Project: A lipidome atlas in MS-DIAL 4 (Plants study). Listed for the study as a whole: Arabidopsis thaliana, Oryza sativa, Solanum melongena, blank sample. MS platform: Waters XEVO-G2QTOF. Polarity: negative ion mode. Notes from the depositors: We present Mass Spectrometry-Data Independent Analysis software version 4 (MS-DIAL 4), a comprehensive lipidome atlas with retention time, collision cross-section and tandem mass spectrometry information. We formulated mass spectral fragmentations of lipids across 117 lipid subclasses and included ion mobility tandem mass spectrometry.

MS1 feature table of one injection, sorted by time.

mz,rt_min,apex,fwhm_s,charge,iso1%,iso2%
224.8967,12.72,2.9e2,1,-,-,-
125.0321,12.72,2.4e2,4,-,-,-
144.8804,12.72,5.6e2,10,-,-,-
106.0402,12.72,5.4e2,1,-,-,-
670.4543,12.72,4.7e2,2,-,-,-
159.9785,12.73,4.8e2,2,-,-,-
696.4737,12.73,4.7e2,3,-,-,-
672.4665,12.73,4.6e2,1,1,67,-
136.0460,12.73,4.0e2,2,-,-,-
137.0318,12.73,2.6e2,1,-,-,-
110.0344,12.73,3.4e2,4,-,-,-
162.8940,12.73,2.5e2,8,-,-,-
693.4517,12.74,6.1e2,6,-,-,-
249.9811,12.74,3.2e2,3,-,-,-
672.4595,12.74,5.9e2,2,-,-,-
673.4821,12.74,2.6e2,3,-,-,-
127.0477,12.75,3.5e2,3,-,-,-
112.9852,12.75,3.1e2,4,-,-,-
162.8895,12.75,2.5e2,3,-,-,-
136.0493,12.76,4.5e2,3,-,-,-
221.8384,12.76,4.4e2,1,-,-,-
148.0517,12.76,2.8e2,6,-,-,-
231.9305,12.77,5.0e2,4,-,-,-
322.7033,12.77,2.5e2,2,-,-,-
670.4617,12.77,3.4e2,5,-,-,-
142.8788,12.77,2.9e2,2,-,-,-
697.4822,12.78,5.3e2,3,-,-,-
137.0089,12.78,3.5e2,7,-,-,-
146.9227,12.78,2.6e2,5,-,-,-
255.8182,12.79,2.5e2,2,-,-,-
201.9573,12.79,3.3e2,1,-,-,-
245.9447,12.80,2.6e2,2,-,-,-
320.7171,12.80,4.8e2,2,-,-,-
187.9401,12.81,5.1e2,2,-,-,-
110.0375,12.81,2.6e2,3,-,-,-
124.0507,12.82,5.4e2,2,-,-,-
107.0249,12.82,3.1e2,2,-,-,-
120.0556,12.82,2.7e2,3,-,-,-
142.8811,12.82,3.1e2,6,-,-,-
162.8871,12.82,4.9e2,1,-,-,-
322.7144,12.82,3.8e2,2,-,-,-
134.0360,12.83,4.1e2,2,-,-,-
694.4441,12.83,3.2e2,3,-,-,-
257.8204,12.83,2.9e2,6,-,-,-
159.9759,12.83,3.8e2,6,-,-,-
219.8510,12.83,2.4e2,2,-,-,-
146.9656,12.84,5.7e2,10,-,-,-
102.9333,12.84,3.1e2,5,-,-,-
101.9340,12.84,3.3e2,2,-,-,-
106.0400,12.85,6.0e2,2,-,-,-
255.8241,12.85,2.8e2,4,-,-,-
136.0496,12.85,2.6e2,2,-,-,-
162.8925,12.86,3.0e2,4,-,-,-
231.9325,12.87,4.5e2,2,-,-,-
315.8339,12.87,3.0e2,2,-,-,-
694.4612,12.88,3.1e2,6,-,-,-
125.0356,12.88,3.6e2,4,-,-,-
673.4717,12.88,2.7e2,1,-,-,-
691.4419,12.88,2.6e2,3,-,-,-
322.7109,12.90,3.9e2,3,-,-,-
673.4787,12.90,2.9e2,4,-,-,-
148.0499,12.91,3.0e2,2,-,-,-
122.0339,12.91,2.5e2,3,-,-,-
819.5186,12.91,2.4e2,2,-,-,-
134.0374,12.92,3.6e2,2,-,-,-
696.4705,12.92,4.1e2,6,-,-,-
127.0520,12.92,3.2e2,2,-,-,-
697.4795,12.93,3.9e2,7,1,41,-
304.9141,12.93,2.8e2,2,-,-,-
219.8432,12.93,4.8e2,5,-,-,-
322.7145,12.93,4.6e2,5,-,-,-
357.8853,12.93,3.5e2,2,-,-,-
189.8594,12.94,2.9e2,2,-,-,-
112.9866,12.94,2.7e2,2,-,-,-
101.9325,12.94,2.5e2,3,-,-,-
144.8817,12.95,3.7e2,6,-,-,-
136.0495,12.96,4.0e2,2,-,-,-
261.8957,12.97,2.7e2,1,-,-,-
139.0071,12.97,2.5e2,2,-,-,-
226.9004,12.98,4.0e2,3,-,-,-
134.0346,12.98,3.9e2,4,-,-,-
182.8360,12.99,3.1e2,1,-,-,-
673.4802,12.99,2.4e2,3,-,-,-
144.9238,12.99,4.0e2,2,-,-,-
304.9068,12.99,3.4e2,2,-,-,-
124.0513,13.00,4.2e2,5,-,-,-
820.5298,13.00,2.9e2,4,-,-,-
162.8397,13.00,3.6e2,2,-,-,-
110.0391,13.01,2.7e2,3,-,-,-
146.9636,13.01,5.0e2,4,-,-,-
188.9736,13.01,3.6e2,4,-,-,-
669.4460,13.02,5.2e2,3,-,-,-
150.0657,13.02,5.4e2,2,-,-,-
304.9145,13.02,4.5e2,4,-,-,-
672.4716,13.02,3.9e2,2,-,-,-
137.0087,13.02,2.8e2,2,-,-,-
148.0487,13.03,3.7e2,2,-,-,-
215.8683,13.04,2.5e2,2,-,-,-
136.0522,13.05,5.1e2,4,-,-,-
144.8800,13.05,3.9e2,2,-,-,-
819.5451,13.05,2.8e2,2,-,-,-
180.9234,13.05,2.9e2,2,-,-,-
187.9416,13.06,3.4e2,3,-,-,-
693.4599,13.06,2.8e2,3,-,-,-
322.7113,13.06,4.3e2,2,-,-,-
226.9001,13.06,3.9e2,2,-,-,-
320.7196,13.06,3.8e2,2,-,-,-
187.8617,13.07,5.4e2,2,-,-,-
164.8362,13.07,3.1e2,3,-,-,-
124.0531,13.07,2.9e2,3,-,-,-
696.4727,13.08,3.7e2,3,-,-,-
249.9770,13.08,2.9e2,2,-,-,-
697.4992,13.08,2.6e2,2,-,-,-
219.8468,13.08,6.1e2,2,-,-,-
324.7077,13.08,3.2e2,1,-,-,-
322.7167,13.08,2.8e2,2,-,-,-
142.8783,13.09,3.3e2,4,-,-,-
257.8172,13.10,2.6e2,2,-,-,-
221.8403,13.10,5.7e2,4,-,-,-
106.0377,13.10,2.9e2,3,-,-,-
210.9470,13.10,2.8e2,2,-,-,-
110.0363,13.11,2.8e2,3,-,-,-
206.9763,13.11,2.7e2,3,-,-,-
123.0548,13.11,5.1e2,2,-,-,-
695.4745,13.12,4.8e2,4,-,-,-
112.9825,13.12,2.5e2,2,-,-,-
182.8378,13.13,4.0e2,4,-,-,-
229.8726,13.13,3.4e2,3,-,-,-
819.5272,13.13,3.0e2,4,-,-,-
229.8767,13.14,2.6e2,3,-,-,-
320.7179,13.15,4.5e2,1,-,-,-
256.9535,13.15,4.4e2,2,-,-,-
134.8650,13.15,3.5e2,6,-,-,-
164.8371,13.15,2.7e2,2,-,-,-
112.9964,13.16,4.9e2,2,-,-,-
187.8647,13.16,4.0e2,3,-,-,-
210.9481,13.16,3.9e2,2,-,-,-
123.0542,13.16,2.8e2,2,-,-,-
102.9338,13.16,2.8e2,1,-,-,-
320.7146,13.17,2.8e2,2,-,-,-
226.9011,13.17,2.6e2,4,-,-,-
110.0366,13.18,2.5e2,3,-,-,-
263.8884,13.18,2.6e2,6,-,-,-
219.8436,13.19,6.9e2,8,-,-,-
255.8218,13.19,3.0e2,3,-,-,-
127.0509,13.19,2.8e2,4,-,-,-
146.9626,13.19,4.3e2,4,-,-,-
145.9320,13.19,2.8e2,3,-,-,-
221.8439,13.21,4.9e2,4,-,-,-
142.8820,13.21,3.0e2,1,-,-,-
178.9800,13.22,4.0e2,2,-,-,-
189.8576,13.22,3.2e2,4,-,-,-
322.7174,13.22,3.4e2,4,-,-,-
137.0330,13.23,3.8e2,1,-,-,-
164.8325,13.23,2.9e2,2,-,-,-
180.9229,13.24,3.0e2,3,-,-,-
190.9250,13.25,3.7e2,2,-,-,-
134.0364,13.25,4.6e2,2,-,-,-
320.7152,13.25,3.4e2,3,-,-,-
112.9973,13.25,5.2e2,2,-,-,-
146.9666,13.25,4.4e2,6,-,-,-
123.0550,13.26,3.3e2,6,-,-,-
102.9471,13.26,2.5e2,3,-,-,-
148.0518,13.26,3.1e2,2,-,-,-
229.8731,13.26,3.0e2,2,-,-,-
100.9328,13.27,5.1e2,1,-,-,-
210.8977,13.27,4.8e2,2,-,-,-
303.9401,13.27,3.7e2,1,-,-,-
124.0499,13.27,3.0e2,2,-,-,-
182.9173,13.27,2.7e2,4,-,-,-
142.8821,13.27,2.6e2,2,-,-,-
164.8352,13.29,2.8e2,4,-,-,-
135.9010,13.29,2.5e2,2,-,-,-
341.0498,13.30,3.5e2,6,-,-,-
178.9761,13.30,3.8e2,4,-,-,-
257.8212,13.30,3.3e2,5,-,-,-
144.8831,13.30,2.9e2,3,-,-,-
187.8604,13.30,6.6e2,4,-,-,-
182.9223,13.30,3.3e2,3,-,-,-
178.9807,13.31,4.7e2,4,-,-,-
137.0090,13.31,3.0e2,2,-,-,-
170.8773,13.31,2.9e2,2,-,-,-
313.9686,13.32,2.5e2,3,-,-,-
255.8234,13.32,3.5e2,2,-,-,-
136.0534,13.32,3.2e2,2,-,-,-
221.8428,13.32,6.5e2,6,-,-,-
124.0542,13.32,3.6e2,2,-,-,-
256.9518,13.33,7.0e2,2,-,-,-
122.0358,13.33,2.7e2,1,-,-,-
324.7150,13.33,2.7e2,2,-,-,-
206.9725,13.34,5.2e2,9,-,-,-
162.8377,13.34,5.0e2,4,-,-,-
106.0407,13.34,3.3e2,5,-,-,-
226.8973,13.35,2.9e2,2,-,-,-
189.8589,13.35,4.6e2,3,-,-,-
144.8825,13.35,3.5e2,2,-,-,-
160.8425,13.35,5.0e2,9,-,-,-
180.9238,13.35,3.4e2,5,-,-,-
158.9765,13.36,3.1e2,7,-,-,-
231.9320,13.36,3.0e2,4,-,-,-
136.0543,13.36,3.9e2,1,-,-,-
189.8638,13.36,3.3e2,2,-,-,-
249.9817,13.36,3.0e2,4,-,-,-
182.8395,13.36,2.7e2,3,-,-,-
695.4684,13.36,2.5e2,3,-,-,-
148.0502,13.37,3.0e2,5,-,-,-
324.7128,13.37,2.5e2,2,-,-,-
299.0013,13.37,3.9e2,8,-,-,-
132.8681,13.38,3.0e2,3,-,-,-
320.7155,13.38,4.7e2,4,-,-,-
145.9299,13.38,3.0e2,2,-,-,-
239.8989,13.38,2.9e2,3,-,-,-
124.0484,13.39,3.5e2,3,-,-,-
110.0372,13.39,3.4e2,2,-,-,-
127.0527,13.40,3.9e2,2,-,-,-
146.9365,13.40,3.7e2,3,-,-,-
210.9489,13.40,6.3e2,6,-,-,-
210.9517,13.41,5.9e2,4,-,-,-
322.7146,13.41,4.1e2,5,-,-,-
341.0556,13.41,4.5e2,3,-,-,-
215.8707,13.41,3.8e2,2,-,-,-
100.9296,13.42,3.7e2,2,-,-,-
180.9222,13.43,3.1e2,5,-,-,-
313.9689,13.43,3.2e2,2,-,-,-
130.0410,13.43,3.0e2,4,-,-,-
132.8709,13.44,3.2e2,2,-,-,-
170.8721,13.44,3.0e2,1,-,-,-
189.8575,13.44,4.7e2,4,-,-,-
134.8653,13.44,2.6e2,2,-,-,-
162.8390,13.46,6.4e2,3,-,-,-
125.8733,13.46,3.3e2,10,-,-,-
207.8348,13.47,3.0e2,2,-,-,-
206.9756,13.47,6.7e2,2,-,-,-
341.0510,13.47,5.6e2,5,-,-,-
137.0079,13.47,2.6e2,3,-,-,-
221.8418,13.48,5.2e2,8,-,-,-
320.7151,13.48,4.2e2,3,-,-,-
261.8929,13.48,2.6e2,2,-,-,-
174.9563,13.50,5.2e2,1,-,-,-
182.9218,13.50,3.6e2,2,-,-,-
190.9261,13.50,2.8e2,2,-,-,-
219.8437,13.50,6.6e2,3,-,-,-
305.9393,13.50,2.7e2,4,-,-,-
239.8996,13.51,3.7e2,1,-,-,-
219.8483,13.52,7.0e2,2,-,-,-
189.8572,13.52,4.8e2,6,-,-,-
305.9310,13.52,2.8e2,1,-,-,-
221.8442,13.53,6.0e2,2,-,-,-
261.8929,13.53,3.1e2,2,-,-,-
112.9950,13.53,3.1e2,2,-,-,-
180.9256,13.53,3.0e2,2,-,-,-
313.9728,13.53,2.8e2,3,-,-,-
257.8192,13.54,4.7e2,5,-,-,-
210.9502,13.55,6.7e2,4,-,-,-
182.8378,13.55,2.5e2,2,-,-,-
180.9214,13.55,3.8e2,2,-,-,-
123.0555,13.55,3.1e2,3,-,-,-
146.9651,13.55,2.8e2,3,-,-,-
106.0411,13.56,3.6e2,3,-,-,-
299.0045,13.56,4.5e2,2,-,-,-
182.9218,13.56,3.4e2,6,-,-,-
320.7135,13.57,7.0e2,1,-,-,-
190.9289,13.57,3.0e2,2,-,-,-
110.0358,13.57,2.6e2,1,-,-,-
180.9250,13.58,3.0e2,2,-,-,-
215.8736,13.58,2.9e2,4,-,-,-
146.9397,13.58,4.8e2,8,-,-,-
221.8434,13.58,4.4e2,2,-,-,-
298.9992,13.58,3.3e2,2,-,-,-
252.9948,13.58,2.5e2,2,-,-,-
144.8807,13.58,3.4e2,4,-,-,-
146.9365,13.58,2.9e2,3,-,-,-
112.9978,13.59,2.6e2,3,-,-,-
145.9301,13.59,2.4e2,3,-,-,-
100.9308,13.59,3.2e2,2,-,-,-
137.0058,13.60,3.8e2,3,-,-,-
322.7149,13.61,4.6e2,11,-,-,-
125.0354,13.61,2.6e2,2,-,-,-
190.9255,13.61,2.5e2,3,-,-,-
320.7153,13.61,4.0e2,3,-,-,-
134.8672,13.61,3.6e2,1,-,-,-
205.8416,13.61,3.1e2,3,-,-,-
122.0373,13.61,3.9e2,2,-,-,-
221.8451,13.62,5.4e2,3,-,-,-
239.9000,13.62,2.7e2,2,-,-,-
125.0391,13.63,3.4e2,2,-,-,-
102.9486,13.63,2.5e2,3,-,-,-
210.9502,13.64,5.2e2,4,-,-,-
256.9520,13.64,4.9e2,3,-,-,-
257.8219,13.64,4.4e2,4,-,-,-
160.8392,13.64,3.5e2,2,-,-,-
313.9656,13.64,2.9e2,3,-,-,-
146.9396,13.64,2.5e2,2,-,-,-
256.9565,13.65,7.3e2,7,-,-,-
127.0519,13.65,4.3e2,2,-,-,-
125.8738,13.65,3.5e2,1,-,-,-
180.9273,13.65,3.2e2,3,-,-,-
137.0073,13.66,3.1e2,1,-,-,-
221.8424,13.68,6.1e2,5,-,-,-
146.9354,13.68,3.4e2,2,-,-,-
320.7144,13.68,3.8e2,3,-,-,-
136.0514,13.68,3.1e2,5,-,-,-
182.9204,13.68,2.4e2,3,-,-,-
210.9507,13.69,5.7e2,6,-,-,-
187.9428,13.69,3.1e2,2,-,-,-
174.9540,13.69,2.8e2,4,-,-,-
313.9741,13.69,2.4e2,2,-,-,-
207.8382,13.70,3.2e2,2,-,-,-
695.4737,13.70,2.8e2,2,-,-,-
217.8659,13.70,2.5e2,3,-,-,-
162.8379,13.71,4.0e2,4,-,-,-
158.9788,13.71,3.7e2,2,-,-,-
214.8786,13.71,3.1e2,3,-,-,-
206.9740,13.71,6.7e2,10,-,-,-
189.8606,13.71,4.2e2,6,-,-,-
172.8674,13.71,3.2e2,2,-,-,-
322.7178,13.72,4.3e2,6,-,-,-
307.8589,13.72,3.2e2,2,-,-,-
162.8408,13.72,4.4e2,4,-,-,-
146.9647,13.73,4.5e2,3,-,-,-
261.8918,13.73,3.1e2,3,-,-,-
127.8699,13.73,2.4e2,2,-,-,-
299.0023,13.74,4.2e2,1,-,-,-
141.8712,13.74,2.6e2,2,-,-,-
160.8432,13.75,5.8e2,8,-,-,-
123.0567,13.75,2.8e2,7,-,-,-
125.8739,13.76,3.4e2,2,-,-,-
197.8097,13.76,3.1e2,3,-,-,-
146.9415,13.76,5.0e2,3,-,-,-
257.8190,13.77,2.8e2,3,-,-,-
205.8393,13.77,2.7e2,2,-,-,-
255.8210,13.77,3.9e2,1,-,-,-
134.0364,13.77,3.2e2,2,-,-,-
215.8699,13.78,4.2e2,2,-,-,-
219.8480,13.78,6.8e2,1,-,-,-
180.9260,13.78,2.6e2,3,-,-,-
132.8669,13.78,2.5e2,3,-,-,-
206.9720,13.79,6.6e2,3,-,-,-
261.8950,13.79,2.4e2,5,-,-,-
134.0316,13.80,6.4e2,2,-,-,-
182.9199,13.80,2.6e2,2,-,-,-
144.8826,13.80,2.5e2,2,-,-,-
124.0512,13.80,3.6e2,4,-,-,-
324.7158,13.80,2.6e2,2,-,-,-
299.0029,13.80,2.5e2,3,-,-,-
110.0355,13.80,2.6e2,2,-,-,-
174.9537,13.81,4.1e2,2,-,-,-
162.8404,13.81,6.3e2,4,-,-,-
187.8636,13.81,5.3e2,5,-,-,-
189.8573,13.82,4.5e2,4,-,-,-
107.0269,13.82,2.6e2,2,-,-,-
320.7157,13.83,5.9e2,3,-,-,-
255.8234,13.83,4.0e2,3,-,-,-
148.0543,13.83,2.8e2,3,-,-,-
259.8184,13.83,2.7e2,3,-,-,-
322.7160,13.83,3.7e2,7,-,-,-
146.9383,13.83,3.6e2,7,-,-,-
142.8822,13.83,2.6e2,8,-,-,-
298.9994,13.84,3.4e2,2,-,-,-
174.9583,13.84,2.9e2,2,-,-,-
303.9396,13.85,4.4e2,5,-,-,-
214.8841,13.85,2.4e2,4,-,-,-
256.9544,13.85,5.4e2,4,-,-,-
146.9662,13.85,3.0e2,4,-,-,-
305.9356,13.85,2.8e2,3,-,-,-
124.0552,13.85,3.2e2,1,-,-,-
341.0458,13.86,6.0e2,2,-,-,-
297.8702,13.86,3.0e2,1,-,-,-
210.9508,13.86,6.5e2,5,-,-,-
174.9502,13.86,4.0e2,2,-,-,-
127.8716,13.86,2.5e2,9,-,-,-
223.8362,13.87,2.8e2,3,-,-,-
158.9742,13.88,4.6e2,2,-,-,-
257.8238,13.88,3.5e2,2,-,-,-
124.0510,13.88,3.2e2,13,-,-,-
221.8411,13.88,6.3e2,7,-,-,-
160.8420,13.88,4.4e2,5,-,-,-
136.0512,13.88,2.8e2,2,-,-,-
144.9251,13.88,2.5e2,7,-,-,-
256.9581,13.88,6.1e2,3,-,-,-
123.0577,13.88,3.2e2,4,-,-,-
144.8827,13.89,2.8e2,7,-,-,-
174.9560,13.89,3.0e2,3,-,-,-
320.7174,13.90,4.6e2,10,-,-,-
145.9331,13.90,2.5e2,3,-,-,-
189.8609,13.90,4.1e2,3,-,-,-
261.8919,13.90,2.6e2,2,-,-,-
182.8404,13.91,2.5e2,2,-,-,-
221.8443,13.91,6.3e2,3,-,-,-
178.9809,13.91,5.7e2,5,-,-,-
136.0532,13.91,3.5e2,3,-,-,-
121.0423,13.91,2.6e2,2,-,-,-
207.8365,13.92,3.3e2,3,-,-,-
256.9537,13.92,6.5e2,5,-,-,-
110.0388,13.92,4.0e2,1,-,-,-
261.8964,13.93,3.3e2,1,-,-,-
162.8391,13.93,4.8e2,7,-,-,-
229.8774,13.93,2.9e2,2,-,-,-
341.0460,13.94,4.4e2,3,-,-,-
125.8732,13.94,4.2e2,8,-,-,-
